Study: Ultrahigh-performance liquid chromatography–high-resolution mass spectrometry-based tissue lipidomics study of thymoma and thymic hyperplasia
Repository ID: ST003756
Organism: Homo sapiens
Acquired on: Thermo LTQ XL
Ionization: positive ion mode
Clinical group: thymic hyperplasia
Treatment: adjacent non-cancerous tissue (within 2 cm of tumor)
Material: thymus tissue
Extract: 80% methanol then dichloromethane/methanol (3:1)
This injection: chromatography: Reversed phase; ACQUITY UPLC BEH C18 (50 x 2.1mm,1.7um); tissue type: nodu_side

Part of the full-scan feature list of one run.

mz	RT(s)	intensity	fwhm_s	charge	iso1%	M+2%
212.149	1060	3.0e3	21	-	-	-
391.273	1060	2.9e3	14	-	-	-
920.862	1061	1.5e4	15	1	62	-
200.157	1061	8.7e3	10	-	-	-
144.102	1061	5.5e3	17	-	-	-
385.333	1061	3.9e3	17	-	-	-
384.291	1061	3.0e3	14	-	-	-
864.835	1062	2.9e3	9	-	-	-
188.128	1063	3.5e3	9	-	-	-
407.339	1063	3.0e3	6	-	-	-
946.877	1064	7.3e3	13	1	81	-
121.127	1064	3.7e3	9	-	-	-
338.329	1066	1.2e4	8	-	-	-
250.972	1066	5.1e3	14	-	-	-
384.302	1066	4.2e3	19	-	-	-
846.753	1066	2.9e3	11	-	-	-
198.285	1067	1.1e4	5	-	-	-
384.401	1067	3.9e3	15	-	-	-
387.358	1068	3.4e3	10	-	-	-
986.908	1069	8.0e3	13	1	56	-
383.339	1069	3.0e3	10	-	-	-
934.877	1070	2.7e4	13	1	59	-
960.894	1070	2.1e4	12	1	66	-
198.281	1070	1.1e4	3	-	-	-
909.866	1071	1.4e4	11	-	-	-
429.371	1072	8.8e3	28	-	-	-
429.433	1075	5.5e3	7	-	-	-
429.423	1076	9.0e3	3	-	-	-
102.129	1077	1.4e4	6	-	-	-
121.120	1078	1.8e4	5	-	-	-
